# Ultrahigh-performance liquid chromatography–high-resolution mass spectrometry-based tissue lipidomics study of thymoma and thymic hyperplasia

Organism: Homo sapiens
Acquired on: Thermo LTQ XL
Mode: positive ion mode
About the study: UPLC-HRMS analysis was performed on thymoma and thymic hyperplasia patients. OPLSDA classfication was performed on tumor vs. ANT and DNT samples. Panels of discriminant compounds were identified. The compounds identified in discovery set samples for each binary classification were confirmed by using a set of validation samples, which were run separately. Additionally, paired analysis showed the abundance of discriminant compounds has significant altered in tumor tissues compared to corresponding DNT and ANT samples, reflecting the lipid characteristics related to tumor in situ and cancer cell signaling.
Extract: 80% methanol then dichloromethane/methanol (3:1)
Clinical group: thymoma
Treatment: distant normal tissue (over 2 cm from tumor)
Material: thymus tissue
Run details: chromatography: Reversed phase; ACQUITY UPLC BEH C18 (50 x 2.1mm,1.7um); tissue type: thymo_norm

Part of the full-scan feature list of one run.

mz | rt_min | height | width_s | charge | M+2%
618.266 | 15.90 | 2.9e3 | 9 | - | -
712.643 | 15.91 | 7.7e4 | 7 | 1 | 8
740.674 | 15.91 | 5.3e4 | 8 | 1 | -
1105.303 | 15.91 | 1.1e4 | 5 | 1 | 85
936.819 | 15.91 | 7.6e3 | 20 | 1 | -
897.749 | 15.91 | 5.4e3 | 8 | 1 | -
1096.323 | 15.91 | 4.9e3 | 4 | - | -
871.738 | 15.91 | 4.3e3 | 13 | - | -
139.049 | 15.91 | 2.9e3 | 47 | - | -
717.597 | 15.91 | 2.8e3 | 6 | - | -
892.794 | 15.93 | 6.4e4 | 16 | 1 | -
920.825 | 15.93 | 5.6e4 | 16 | 1 | 13
221.060 | 15.93 | 3.8e4 | 137 | - | -
273.493 | 15.93 | 6.3e3 | 32 | - | -
777.677 | 15.93 | 6.1e3 | 18 | - | -
1112.356 | 15.93 | 4.7e3 | 4 | - | -
300.201 | 15.93 | 3.6e3 | 29 | - | -
281.117 | 15.93 | 2.5e3 | 48 | - | -
946.840 | 15.95 | 2.8e4 | 19 | - | -
743.614 | 15.95 | 8.1e3 | 12 | 1 | -
842.704 | 15.95 | 5.1e3 | 11 | - | -
861.872 | 15.95 | 4.9e3 | 5 | 1 | -
359.010 | 15.95 | 3.8e3 | 37 | - | -
923.765 | 15.95 | 3.3e3 | 11 | - | -
758.634 | 15.95 | 3.3e3 | 32 | - | -
962.835 | 15.97 | 1.1e4 | 15 | 1 | 21
769.629 | 15.97 | 1.0e4 | 8 | 1 | -
198.696 | 15.97 | 5.0e3 | 9 | - | -
834.715 | 15.98 | 6.7e3 | 12 | 1 | -
696.647 | 15.98 | 4.7e3 | 24 | - | -
268.076 | 15.98 | 2.9e3 | 23 | - | -
666.673 | 15.98 | 2.7e3 | 7 | - | -
120.044 | 15.98 | 2.5e3 | 9 | - | -
795.643 | 16.00 | 7.7e3 | 10 | 1 | -
868.718 | 16.00 | 4.0e3 | 19 | - | -
861.733 | 16.00 | 2.8e3 | 14 | - | -
946.763 | 16.00 | 2.6e3 | 23 | - | -
922.769 | 16.00 | 2.6e3 | 6 | - | -
821.660 | 16.02 | 8.7e3 | 8 | 1 | -
946.785 | 16.02 | 7.8e3 | 7 | - | -
785.602 | 16.02 | 4.9e3 | 9 | - | -
176.107 | 16.02 | 4.0e3 | 104 | - | -
975.804 | 16.02 | 3.8e3 | 9 | - | -
972.857 | 16.02 | 3.5e3 | 13 | - | -
103.130 | 16.03 | 3.3e4 | 138 | - | -
726.658 | 16.03 | 1.8e4 | 12 | 1 | 12
918.751 | 16.03 | 1.0e4 | 9 | 1 | 27
906.809 | 16.03 | 8.3e3 | 20 | - | -
158.964 | 16.03 | 6.3e3 | 32 | - | -
198.692 | 16.03 | 5.1e3 | 21 | - | -
338.341 | 16.03 | 4.4e3 | 20 | - | -
837.633 | 16.03 | 4.3e3 | 8 | - | -
948.786 | 16.03 | 4.0e3 | 17 | 1 | -
857.722 | 16.03 | 2.9e3 | 15 | - | -
111.055 | 16.03 | 2.8e3 | 24 | - | -
678.673 | 16.05 | 6.2e3 | 11 | - | -
934.838 | 16.05 | 5.7e3 | 9 | 1 | -
388.341 | 16.05 | 4.8e3 | 107 | - | -
880.794 | 16.07 | 4.9e3 | 33 | - | -
650.678 | 16.07 | 2.9e3 | 4 | - | -
932.824 | 16.09 | 6.5e3 | 11 | - | -
272.937 | 16.09 | 4.8e3 | 120 | - | -
116.143 | 16.10 | 6.0e4 | 212 | - | -
847.675 | 16.10 | 7.4e3 | 7 | 1 | -
757.631 | 16.10 | 6.1e3 | 27 | - | -
794.754 | 16.10 | 3.3e3 | 5 | - | -
188.127 | 16.10 | 3.2e3 | 41 | - | -
958.839 | 16.10 | 3.2e3 | 9 | - | -
618.263 | 16.10 | 3.1e3 | 6 | - | -
679.676 | 16.10 | 2.6e3 | 6 | - | -
752.675 | 16.12 | 6.9e4 | 12 | 1 | 5
908.746 | 16.12 | 8.5e3 | 6 | 1 | -
782.710 | 16.12 | 7.4e3 | 9 | - | -
121.119 | 16.12 | 7.3e3 | 20 | - | -
873.691 | 16.12 | 6.9e3 | 11 | - | -
907.813 | 16.12 | 5.2e3 | 26 | 1 | -
863.649 | 16.12 | 3.6e3 | 6 | - | -
223.075 | 16.12 | 3.3e3 | 29 | - | -
710.663 | 16.12 | 3.1e3 | 24 | - | -
174.112 | 16.12 | 2.9e3 | 5 | - | -
881.797 | 16.12 | 2.7e3 | 37 | - | -
848.733 | 16.12 | 2.6e3 | 15 | - | -
899.707 | 16.14 | 1.3e4 | 8 | 1 | 22
880.714 | 16.14 | 1.3e4 | 6 | 1 | -
280.263 | 16.14 | 3.0e3 | 23 | - | -
102.533 | 16.16 | 2.0e4 | 6 | - | -
102.645 | 16.16 | 1.2e4 | 4 | - | -
912.759 | 16.16 | 4.0e3 | 11 | 1 | -
950.814 | 16.16 | 3.9e3 | 9 | - | -
889.667 | 16.16 | 3.0e3 | 12 | - | -
740.709 | 16.16 | 2.9e3 | 9 | - | -
809.661 | 16.16 | 2.6e3 | 13 | - | -
611.181 | 16.16 | 2.5e3 | 15 | - | -
1157.346 | 16.17 | 6.7e4 | 5 | 1 | 57
1156.344 | 16.17 | 5.4e4 | 6 | - | -
125.593 | 16.17 | 4.0e4 | 5 | - | -
125.482 | 16.17 | 3.9e4 | 5 | - | -
125.370 | 16.17 | 3.4e4 | 5 | - | -
125.704 | 16.17 | 2.1e4 | 3 | - | -
1022.358 | 16.17 | 1.3e4 | 9 | 1 | 70
